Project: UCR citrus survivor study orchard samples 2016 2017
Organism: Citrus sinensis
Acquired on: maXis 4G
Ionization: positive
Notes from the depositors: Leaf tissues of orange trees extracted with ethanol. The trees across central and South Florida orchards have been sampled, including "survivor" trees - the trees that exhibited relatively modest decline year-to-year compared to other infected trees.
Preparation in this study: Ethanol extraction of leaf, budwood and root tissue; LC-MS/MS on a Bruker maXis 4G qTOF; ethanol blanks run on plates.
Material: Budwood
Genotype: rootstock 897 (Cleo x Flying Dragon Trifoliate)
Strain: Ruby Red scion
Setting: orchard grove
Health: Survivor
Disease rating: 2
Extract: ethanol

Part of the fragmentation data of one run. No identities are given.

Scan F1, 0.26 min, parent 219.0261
219.0254  100% | 214.9995  8% | 209.9871  4% | 209.0508  31% |
207.0312  7% | 205.9778  8% | 200.0414  9% | 195.9716  5% |
194.9839  6% | 190.9658  8% | 186.0165  4% | 174.9840  6% |
173.0003  9% | 164.0030  7% | 162.0147  7% | 160.1020  17% |
160.0639  5% | 159.9622  5% | 156.8598  7% | 154.9428  9% |
149.0310  6% | 143.9920  6% | 143.9529  6% | 140.9240  5% |
121.0251  7% | 104.1108  9% | 104.0703  9% | 84.9584  17%

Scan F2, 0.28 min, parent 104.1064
104.1063  100% | 87.0427  12% | 86.0598  5%

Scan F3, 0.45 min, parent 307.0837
307.0816  32% | 277.0675  8% | 276.0687  7% | 264.9157  8% |
259.0812  7% | 253.0611  5% | 249.0272  5% | 236.0460  7% |
235.0200  5% | 232.9935  5% | 232.0135  5% | 219.0154  5% |
198.9613  5% | 189.0062  7% | 184.0491  6% | 181.0609  5% |
179.0472  5% | 177.0298  7% | 145.0461  10% | 131.0451  13% |
130.0514  45% | 127.0395  100% | 127.0163  5% | 117.0555  7% |
112.0199  7% | 109.0245  10% | 84.0443  18% | 76.0191  5%

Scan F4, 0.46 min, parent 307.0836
307.0846  21% | 305.1357  6% | 271.1403  5% | 266.0655  7% |
265.8927  5% | 255.0416  5% | 243.0394  5% | 235.0184  8% |
231.0412  11% | 229.0856  12% | 226.9241  6% | 221.0250  12% |
207.1323  5% | 202.0362  6% | 189.0077  5% | 184.9855  7% |
179.0521  8% | 177.0334  15% | 164.0186  8% | 158.0163  5% |
131.0549  5% | 130.0499  34% | 128.0462  13% | 127.0642  10% |
127.0398  100% | 92.0167  6% | 85.0424  6% | 77.0404  7%

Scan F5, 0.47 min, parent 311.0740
309.1819  40% | 309.1386  62% | 308.9115  54% | 294.9211  56% |
293.0038  100% | 292.0812  46% | 289.9049  34% | 287.9206  36% |
276.9817  52% | 270.9158  38% | 269.0784  64% | 265.9260  42% |
264.9359  42% | 251.0620  78% | 248.9026  32% | 238.9801  66% |
238.9183  50% | 225.0189  50% | 217.0116  48% | 204.9621  30% |
203.0047  56% | 198.9907  46% | 183.0448  38% | 172.9506  34% |
171.0831  52% | 149.0031  34% | 135.0092  28% | 127.0327  40%

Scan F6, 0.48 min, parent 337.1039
337.1076  100% | 335.2728  10% | 335.2290  5% | 335.1277  8% |
327.1739  4% | 326.6836  8% | 313.8822  3% | 309.0806  7% |
301.1343  5% | 297.8641  7% | 294.9089  10% | 284.8672  6% |
277.9028  4% | 276.8981  5% | 270.0280  6% | 268.2102  7% |
263.9081  5% | 257.9761  7% | 239.9978  12% | 217.9359  9% |
214.9256  8% | 188.9770  8% | 182.0788  7% | 174.9791  6% |
163.1466  4% | 127.0776  6% | 112.0496  6%

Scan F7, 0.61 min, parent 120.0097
120.0107  100% | 96.9953  9% | 78.9843  12%

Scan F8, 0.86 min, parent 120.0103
120.0113  100% | 84.9585  21% | 78.9852  31%

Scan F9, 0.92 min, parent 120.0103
120.0107  100% | 96.9798  13%

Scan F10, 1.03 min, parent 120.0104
120.0104  100% | 118.0265  12% | 117.0337  11% | 115.0050  10% |
111.0200  50% | 106.0363  15% | 102.0122  11% | 96.9957  42% |
78.9846  30%

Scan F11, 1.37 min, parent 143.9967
129.1382  100% | 120.0221  33% | 84.9605  45%

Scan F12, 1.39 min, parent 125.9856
113.0612  7% | 112.0237  7% | 84.9592  100%

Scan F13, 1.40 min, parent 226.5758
215.0649  29% | 214.0620  46% | 213.0505  22% | 211.0771  27% |
209.0780  13% | 204.9624  25% | 203.0257  12% | 201.0551  44% |
193.0469  13% | 191.0453  15% | 188.9576  13% | 187.0388  80% |
186.0676  18% | 184.9664  45% | 183.0864  14% | 181.9470  17% |
175.0383  100% | 164.9406  13% | 163.9383  25% | 162.0678  17% |
161.0177  14% | 159.0404  22% | 157.0615  13% | 156.9754  22% |
155.0841  12% | 149.0601  13% | 143.9575  13% | 85.0285  16%

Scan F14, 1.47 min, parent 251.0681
251.0707  100% | 248.9897  10% | 242.0578  11% | 235.9190  9% |
234.9353  15% | 232.1373  9% | 229.0380  7% | 226.9445  13% |
225.0633  12% | 223.0830  9% | 222.0787  9% | 211.0335  13% |
208.9516  13% | 206.9785  11% | 204.0605  15% | 203.1037  9% |
195.1118  7% | 180.0863  11% | 177.0539  16% | 177.0238  8% |
163.0325  10% | 151.0396  8% | 149.0235  7% | 134.9943  10% |
102.9824  7% | 97.0295  12% | 86.0316  11% | 74.9758  12%

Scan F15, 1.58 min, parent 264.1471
264.1463  100% | 256.1436  18% | 251.0897  24% | 247.1351  22% |
245.0567  16% | 244.9286  17% | 244.0586  15% | 237.0856  12% |
231.0516  12% | 227.0752  14% | 221.1190  15% | 218.0735  13% |
217.1189  21% | 209.2523  14% | 195.0568  21% | 189.1271  16% |
187.1131  15% | 182.0410  11% | 177.0545  40% | 155.0321  17% |
141.0652  13% | 137.0633  11% | 135.0811  22% | 131.0809  18% |
127.0861  12% | 116.9846  11% | 97.0686  13% | 87.0034  12%

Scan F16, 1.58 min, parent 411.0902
411.0939  100% | 409.0724  75% | 388.7281  9% | 388.3466  9% |
368.8927  9% | 344.6661  10% | 321.0580  7% | 299.1328  9% |
293.0014  8% | 254.0476  8% | 251.0684  7% | 248.9442  9% |
243.0098  7% | 233.0209  25% | 227.1177  11% | 203.0400  6% |
201.0450  6% | 199.0332  27% | 187.0426  7% | 178.0502  16% |
177.0527  54% | 173.9654  9% | 167.0771  11% | 151.0700  7% |
142.0941  12% | 139.0758  10% | 138.0647  9% | 85.0301  11%

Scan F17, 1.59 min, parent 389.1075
389.1045  8% | 387.1531  11% | 362.8518  6% | 358.0824  6% |
355.1082  6% | 354.8835  8% | 347.0790  6% | 345.0844  8% |
342.7477  6% | 266.0363  8% | 249.0718  10% | 248.7539  6% |
207.0663  9% | 195.0679  7% | 194.1413  6% | 192.0720  7% |
185.0421  7% | 178.0871  9% | 178.0580  23% | 177.0539  100% |
159.0295  10% | 146.0325  6% | 145.0288  22% | 132.0193  7% |
129.0499  6% | 129.0213  6% | 127.0383  10% | 96.0877  6%

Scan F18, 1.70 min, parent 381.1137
381.1162  100% | 379.2564  4% | 379.0748  11% | 372.1065  5% |
360.1086  6% | 337.1141  5% | 336.1510  12% | 309.0139  3% |
308.1333  4% | 270.0689  4% | 266.7082  4% | 244.1028  6% |
227.0026  5% | 223.0622  5% | 221.0043  6% | 218.1183  19% |
203.1282  5% | 200.1040  9% | 199.1109  3% | 175.0437  7% |
172.1140  3% | 167.0528  4% | 163.0079  5% | 145.0493  5% |
137.0570  4% | 132.0431  3% | 98.9724  3% | 98.0480  5%

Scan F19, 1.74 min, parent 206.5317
204.9659  7% | 202.9815  17% | 195.0377  12% | 193.0009  9% |
184.9706  14% | 182.9783  6% | 181.0555  6% | 177.9462  4% |
175.0382  15% | 174.9869  12% | 168.9981  6% | 160.1073  5% |
159.0412  6% | 149.0349  8% | 144.0012  9% | 143.0017  12% |
133.9628  7% | 132.0276  7% | 125.9879  7% | 121.0656  7% |
107.0826  6% | 105.0335  100% | 102.9654  5% | 98.9871  11% |
91.0533  7%

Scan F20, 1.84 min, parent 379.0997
379.0976  100% | 376.8969  10% | 358.1385  8% | 357.4301  9% |
353.9253  8% | 348.0625  11% | 346.0228  9% | 343.7257  9% |
337.0879  14% | 320.1396  9% | 319.1407  7% | 313.1420  8% |
311.1079  8% | 275.0456  8% | 270.0418  8% | 267.0448  8% |
242.9398  9% | 230.0869  7% | 227.1096  7% | 216.0979  8% |
210.9794  16% | 200.0636  8% | 158.9930  9% | 158.0754  7% |
154.0824  7% | 147.0469  8% | 125.0569  8% | 120.0870  7%

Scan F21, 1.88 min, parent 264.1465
264.1458  46% | 256.1257  12% | 250.0126  12% | 245.0327  26% |
244.9346  12% | 244.0872  12% | 233.0500  12% | 224.1476  13% |
212.0203  14% | 201.0556  31% | 200.8706  12% | 198.0379  17% |
191.0207  14% | 178.0701  11% | 177.0516  76% | 173.0620  13% |
172.0526  13% | 161.0610  12% | 161.0341  13% | 159.0000  12% |
149.0639  10% | 131.0481  14% | 119.0498  13% | 115.0833  100% |
99.0663  11% | 98.0592  64% | 89.0976  15% | 85.0640  13%

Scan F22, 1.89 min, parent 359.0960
357.1144  8% | 353.0145  8% | 348.0947  17% | 346.0201  9% |
345.0234  12% | 338.0869  9% | 336.0800  100% | 327.0750  50% |
318.0668  51% | 309.0159  8% | 281.0395  8% | 274.0722  7% |
269.9534  10% | 268.0504  11% | 259.0518  10% | 237.0320  10% |
219.0189  12% | 214.0455  8% | 203.0293  18% | 201.0030  7% |
185.0139  17% | 154.0254  10% | 153.0218  21% | 149.0291  11% |
129.0561  14% | 127.0465  8% | 97.0277  8% | 85.0277  12%

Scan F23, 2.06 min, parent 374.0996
357.0350  8% | 352.0851  8% | 351.0844  75% | 350.0702  16% |
347.0510  10% | 343.0822  11% | 342.0765  93% | 333.0724  100% |
332.1052  8% | 332.0662  36% | 328.1596  14% | 327.1617  11% |
324.0587  9% | 321.0110  9% | 301.0692  11% | 290.0570  18% |
281.0500  21% | 260.0446  12% | 259.0595  11% | 230.0350  14% |
219.0110  10% | 213.0045  8% | 174.9731  8% | 153.0188  43% |
152.9901  13% | 137.0552  9% | 112.9936  8% | 110.9786  8%

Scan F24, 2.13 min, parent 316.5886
293.1053  12% | 293.0795  12% | 291.0898  15% | 281.0772  24% |
274.0704  12% | 274.0146  11% | 273.0701  14% | 272.0629  66% |
269.0347  10% | 259.0297  16% | 257.0550  11% | 249.0626  16% |
245.1076  14% | 234.0632  11% | 217.9918  10% | 205.0513  10% |
203.0505  10% | 201.0555  10% | 195.0154  10% | 177.0059  23% |
175.0415  36% | 153.0576  12% | 149.0603  100% | 149.0216  10% |
145.0294  18% | 144.9826  15% | 138.0633  12% | 137.0423  11%

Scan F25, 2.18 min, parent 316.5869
305.0953  67% | 296.0899  18% | 294.0916  10% | 291.0897  14% |
287.0759  10% | 282.0608  13% | 281.0622  48% | 272.0614  100% |
267.9653  11% | 243.0242  12% | 234.0437  12% | 231.0826  13% |
221.0481  15% | 195.1027  20% | 181.0509  65% | 177.0087  19% |
173.1388  13% | 160.0046  20% | 158.9944  17% | 149.0586  66% |
145.0295  19% | 137.0616  9% | 133.0277  18% | 116.9861  18% |
105.0357  20% | 99.9772  10% | 98.9740  13% | 86.0959  10%

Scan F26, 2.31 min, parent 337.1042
337.1060  100% | 327.0218  5% | 324.8852  7% | 317.9414  5% |
315.1042  5% | 315.0489  9% | 312.9269  5% | 312.2970  7% |
310.8919  5% | 308.0950  6% | 306.3093  5% | 306.0882  6% |
300.0850  7% | 294.9187  14% | 275.0355  8% | 245.1078  9% |
243.0279  5% | 237.0351  4% | 229.0995  6% | 226.0455  5% |
224.9999  5% | 215.0150  5% | 212.0284  7% | 193.0414  6% |
193.0072  8% | 188.0720  4% | 169.0646  7% | 152.0410  5%

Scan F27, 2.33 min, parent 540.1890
519.0067  5% | 509.9975  6% | 507.7334  4% | 498.4970  12% |
495.0572  5% | 450.3564  5% | 369.1291  5% | 322.3905  4% |
299.0909  6% | 289.0662  4% | 281.0757  12% | 229.0867  5% |
214.9996  5% | 210.0834  13% | 209.0802  100% | 207.0884  5% |
207.0641  5% | 181.0838  14% | 177.0547  12% | 167.0736  6% |
163.0421  4% | 153.0949  7% | 149.0569  13% | 131.0535  4% |
121.0609  11% | 106.0387  4%

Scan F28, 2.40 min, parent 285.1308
285.1299  100% | 274.0890  4% | 273.0400  4% | 265.0784  3% |
251.9024  3% | 247.0764  3% | 243.0512  7% | 242.0481  3% |
241.0196  2% | 239.8660  3% | 235.0919  4% | 231.2101  3% |
216.9429  3% | 198.0526  4% | 195.9039  4% | 187.0550  2% |
182.0600  2% | 180.9076  2% | 159.1152  2% | 155.0293  3% |
154.9953  3% | 152.9496  2% | 150.9752  3% | 150.1156  2% |
142.1604  3% | 133.0398  3% | 98.9747  3% | 81.0309  3%

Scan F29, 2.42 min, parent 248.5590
246.0564  18% | 237.0534  45% | 221.0325  8% | 216.1108  6% |
205.0819  4% | 204.0709  6% | 203.0230  13% | 201.0072  5% |
185.0163  8% | 173.0100  5% | 159.0321  6% | 152.0397  6% |
151.0392  100% | 143.0870  7% | 142.9970  9% | 141.9999  6% |
130.0930  4% | 124.9895  12% | 115.9690  6% | 107.9995  5%

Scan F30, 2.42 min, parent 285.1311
285.1268  100% | 283.1863  17% | 280.9558  19% | 278.9286  20% |
270.0311  20% | 268.0653  52% | 267.1483  31% | 263.9485  15% |
263.0511  21% | 261.9284  20% | 258.0760  13% | 257.0698  24% |
243.0491  22% | 238.1270  17% | 216.0615  17% | 215.0566  20% |
203.0261  20% | 199.0484  23% | 191.0996  13% | 185.0490  25% |
182.0590  27% | 181.0498  50% | 178.9964  18% | 177.0871  18% |
167.0734  17% | 149.0539  22% | 145.0206  24% | 123.0412  16%

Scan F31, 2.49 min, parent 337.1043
337.1060  100% | 335.0244  7% | 330.9315  7% | 327.0703  23% |
320.1799  7% | 317.9306  8% | 315.1017  9% | 314.9410  9% |
310.8998  14% | 308.9055  7% | 303.8759  8% | 303.0755  9% |
287.0553  10% | 286.0944  8% | 273.0801  7% | 244.0883  9% |
237.9893  6% | 177.1050  7% | 177.0493  10% | 167.0143  7% |
145.0257  11% | 136.0804  8% | 130.0482  7% | 129.0590  7% |
107.0456  13% | 103.0331  8% | 87.0983  6% | 85.0265  6%

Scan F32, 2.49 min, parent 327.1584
327.1616  100% | 310.0547  10% | 300.0871  8% | 297.1142  11% |
294.0951  7% | 287.0563  9% | 286.1195  7% | 285.1033  14% |
284.0486  7% | 273.1096  12% | 272.1087  14% | 271.0960  28% |
263.0754  8% | 255.0613  9% | 241.0462  7% | 240.1205  7% |
240.0701  8% | 239.0726  21% | 225.0892  6% | 215.0215  8% |
184.0858  14% | 175.0378  7% | 167.0344  7% | 150.0643  7% |
147.0439  13% | 146.9968  9% | 137.1179  7% | 124.0453  10%

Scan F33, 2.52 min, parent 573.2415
573.2423  100% | 571.1413  6% | 518.9461  4% | 505.1479  5% |
479.1944  4% | 461.7323  4% | 367.1370  6% | 366.8647  4% |
366.1245  7% | 349.1375  5% | 343.2183  4% | 325.1435  4% |
289.0966  4% | 249.0462  4% | 238.0386  4% | 227.0273  4% |
208.0717  5% | 207.0659  13% | 205.1269  4% | 186.0533  4% |
184.0701  4% | 177.0517  7% | 175.0383  8% | 169.1253  4% |
167.0664  5% | 161.0562  5% | 157.1044  4% | 147.0413  6%

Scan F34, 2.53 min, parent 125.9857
125.9857  13% | 120.9823  10% | 102.9883  12% | 84.9584  100%

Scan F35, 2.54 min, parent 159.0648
159.0622  100% | 147.0131  12% | 147.0013  8% | 134.9784  9% |
125.0019  30% | 117.0214  7% | 113.9587  10% | 106.9883  7% |
99.0406  6% | 97.9669  10% | 90.9772  9%

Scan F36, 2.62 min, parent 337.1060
337.1016  100% | 328.0762  16% | 324.0495  15% | 319.0739  6% |
318.1760  9% | 315.0557  6% | 310.0717  6% | 297.1261  5% |
285.0566  11% | 276.0554  16% | 274.0841  5% | 273.0850  7% |
273.0544  6% | 267.7947  7% | 255.0456  6% | 250.0868  5% |
249.1106  8% | 244.9969  5% | 238.0344  6% | 229.0771  6% |
207.0646  17% | 177.0535  20% | 175.0393  10% | 164.1467  6% |
161.0118  7% | 153.0165  8% | 147.0509  9% | 119.0470  9%

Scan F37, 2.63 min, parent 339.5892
338.0620  11% | 329.0379  12% | 328.0808  100% | 323.3405  10% |
322.8708  8% | 319.2712  13% | 319.0755  34% | 310.0679  15% |
305.0395  9% | 291.0198  9% | 281.0810  10% | 274.0836  10% |
273.0752  65% | 273.0258  11% | 257.0400  9% | 237.0273  15% |
218.9923  9% | 203.0228  15% | 185.0150  13% | 177.0080  9% |
167.0677  13% | 161.0108  10% | 154.0304  10% | 153.0193  73% |
147.0426  19% | 124.9883  11% | 108.0775  9% | 85.0292  10%

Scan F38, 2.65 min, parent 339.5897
329.0916  15% | 329.0303  14% | 328.9095  5% | 328.0816  100% |
319.3014  6% | 319.0782  22% | 310.0725  9% | 274.0791  18% |
273.0751  57% | 255.2995  6% | 237.0284  11% | 223.0199  5% |
219.0220  7% | 203.0203  6% | 201.0075  5% | 187.0621  4% |
185.0005  6% | 183.0262  6% | 182.9875  5% | 173.0562  6% |
163.0061  5% | 162.0225  7% | 153.0181  30% | 147.0335  5% |
143.0031  6% | 123.0442  5% | 119.0334  5% | 116.9907  7%

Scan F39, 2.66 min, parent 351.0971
329.0879  5% | 328.0814  100% | 319.0759  26% | 310.0697  5% |
274.0817  11% | 273.0748  76% | 273.0356  5% | 237.0264  15% |
219.0182  11% | 203.0179  7% | 201.0100  6% | 161.0126  5% |
153.0180  35% | 147.0442  14%

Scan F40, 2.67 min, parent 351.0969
349.1465  5% | 347.0527  5% | 329.0827  6% | 329.0310  4% |
328.0807  100% | 326.0757  5% | 319.0781  18% | 310.0718  13% |
274.0812  6% | 273.0750  77% | 273.0232  4% | 237.0302  19% |
219.0183  13% | 203.0213  11% | 201.0069  7% | 185.0085  5% |
161.0132  5% | 158.9884  4% | 153.0188  32% | 147.0430  18% |
143.0002  7% | 98.9757  5% | 85.0287  5%

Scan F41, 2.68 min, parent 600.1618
600.1588  87% | 597.1502  15% | 455.0759  13% | 447.1177  20% |
446.1033  67% | 389.0518  19% | 371.0503  16% | 365.0530  30% |
349.6542  21% | 347.0427  37% | 331.1053  33% | 329.0331  23% |
301.0619  34% | 295.0466  17% | 289.0601  46% | 288.0517  28% |
287.0558  27% | 274.0861  26% | 273.0741  100% | 264.1256  30% |
232.0961  28% | 223.1472  13% | 207.0650  43% | 189.0731  12% |
153.0159  38% | 147.0676  15% | 129.0546  30% | 85.0275  30%

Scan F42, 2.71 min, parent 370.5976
359.0923  10% | 351.0927  8% | 345.0450  7% | 335.0758  17% |
329.1932  10% | 328.0549  10% | 327.1651  11% | 327.0195  8% |
326.0734  100% | 325.9620  8% | 320.9769  7% | 289.0815  10% |
282.0938  10% | 277.0866  8% | 270.0708  7% | 237.0271  11% |
235.0776  8% | 207.0652  57% | 201.0483  9% | 177.0538  32% |
175.0392  24% | 166.0988  7% | 154.0238  7% | 147.0401  14% |
145.0273  15% | 127.0389  7% | 119.0513  14% | 97.0653  8%

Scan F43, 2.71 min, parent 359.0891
339.0946  7% | 335.0739  17% | 326.0702  21% | 321.1467  8% |
320.9906  5% | 317.0517  10% | 310.0701  9% | 309.0846  7% |
306.0922  6% | 305.1170  6% | 288.0500  8% | 287.0534  100% |
263.1280  8% | 227.0762  6% | 227.0411  5% | 217.0153  5% |
203.0224  7% | 177.0466  5% | 176.0430  6% | 171.0140  7% |
158.9960  7% | 149.0130  5% | 147.0425  7% | 145.9962  6% |
145.0388  5% | 143.0030  17% | 132.8881  6% | 129.0563  5%

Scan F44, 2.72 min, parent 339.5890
337.1092  32% | 329.0338  29% | 328.0835  100% | 319.2995  11% |
319.2678  12% | 319.0824  20% | 311.0176  12% | 310.3007  14% |
310.0703  83% | 309.0484  11% | 305.0420  17% | 302.0827  26% |
287.0414  12% | 281.0712  12% | 273.0729  58% | 246.0487  11% |
234.7382  13% | 203.0133  12% | 192.0331  13% | 177.0069  12% |
168.0336  12% | 153.0196  17% | 137.0564  12% | 129.0555  21% |
123.0416  11% | 109.0271  14% | 103.0377  19% | 85.0273  47%

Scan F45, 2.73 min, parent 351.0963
351.0975  8% | 347.0418  62% | 340.0954  12% | 337.0881  7% |
329.0807  11% | 329.0337  22% | 328.0803  85% | 319.0739  48% |
311.0269  11% | 310.0710  100% | 305.0310  7% | 301.0665  8% |
274.0775  15% | 273.0759  69% | 259.0475  11% | 246.0463  21% |
237.0394  9% | 225.0057  11% | 219.0177  17% | 203.0237  7% |
195.0258  10% | 161.0110  8% | 154.0216  11% | 153.0182  44% |
147.0637  9% | 147.0405  9% | 129.0536  19% | 85.0277  46%

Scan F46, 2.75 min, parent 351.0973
348.0463  12% | 347.0435  58% | 340.0918  12% | 337.0841  11% |
329.0334  23% | 328.0816  76% | 319.0758  52% | 311.0711  8% |
311.0259  12% | 310.0722  100% | 305.0292  8% | 289.0614  10% |
274.0802  13% | 273.0765  85% | 259.0417  9% | 246.0449  13% |
243.0182  8% | 237.0331  10% | 225.0076  14% | 219.0187  12% |
203.0243  13% | 189.0055  9% | 153.0182  49% | 147.0634  9% |
147.0438  8% | 129.0535  35% | 111.0426  7% | 85.0268  37%

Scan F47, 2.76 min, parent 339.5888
329.0333  43% | 328.0812  77% | 321.0617  18% | 319.0768  100% |
312.0649  16% | 311.0738  22% | 310.0702  89% | 302.0818  17% |
289.0562  23% | 280.0589  17% | 273.0760  92% | 255.0245  16% |
246.0449  50% | 243.0162  18% | 242.0061  16% | 237.0425  16% |
229.8338  19% | 219.0130  27% | 213.0423  20% | 201.0021  25% |
187.0276  27% | 178.0135  20% | 177.0600  16% | 162.0188  19% |
152.9932  18% | 147.0667  17% | 129.0553  18% | 85.0240  17%

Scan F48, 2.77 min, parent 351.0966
349.1380  7% | 347.0436  42% | 340.0896  11% | 337.0856  18% |
329.0779  7% | 329.0350  15% | 328.0811  79% | 319.0759  37% |
311.0197  10% | 310.0691  100% | 303.0506  7% | 274.0775  12% |
273.0763  51% | 255.0485  10% | 246.0456  14% | 243.0166  7% |
238.0480  9% | 237.0288  14% | 225.0063  10% | 219.0164  17% |
201.0067  8% | 195.0243  7% | 188.9871  7% | 153.0174  39% |
147.0433  7% | 143.0012  8% | 129.0526  18% | 85.0268  30%

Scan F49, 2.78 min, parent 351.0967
349.1367  16% | 348.0486  13% | 347.0418  67% | 340.0945  24% |
337.0849  20% | 330.0773  11% | 329.0367  30% | 328.0798  93% |
320.0797  12% | 319.0745  67% | 311.0253  11% | 310.0730  100% |
305.0349  15% | 293.0545  9% | 291.0381  9% | 274.0768  15% |
273.0737  55% | 246.0500  14% | 243.0162  10% | 237.0303  24% |
225.0058  12% | 219.0153  15% | 206.9927  9% | 195.0258  12% |
153.0187  54% | 147.0653  12% | 129.0554  32% | 85.0283  33%

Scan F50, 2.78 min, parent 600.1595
491.0872  4% | 464.1300  7% | 446.1070  5% | 365.0558  8% |
347.0448  8% | 331.0998  5% | 274.0789  17% | 273.0749  100% |
153.0179  25% | 147.0675  10% | 129.0530  5% | 85.0284  7%

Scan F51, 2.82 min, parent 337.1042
337.1055  100% | 327.1020  5% | 327.0699  7% | 324.7745  7% |
322.0822  6% | 313.9243  6% | 312.9357  7% | 309.0714  11% |
307.0934  5% | 305.0306  6% | 294.9177  8% | 294.0826  6% |
293.0663  7% | 289.0375  5% | 277.0850  5% | 276.0618  6% |
273.0639  5% | 272.0515  8% | 271.0608  8% | 250.0122  5% |
249.0479  6% | 242.0888  5% | 233.0631  7% | 218.1485  5% |
215.9919  6% | 185.1091  8% | 95.0467  5% | 85.0281  7%
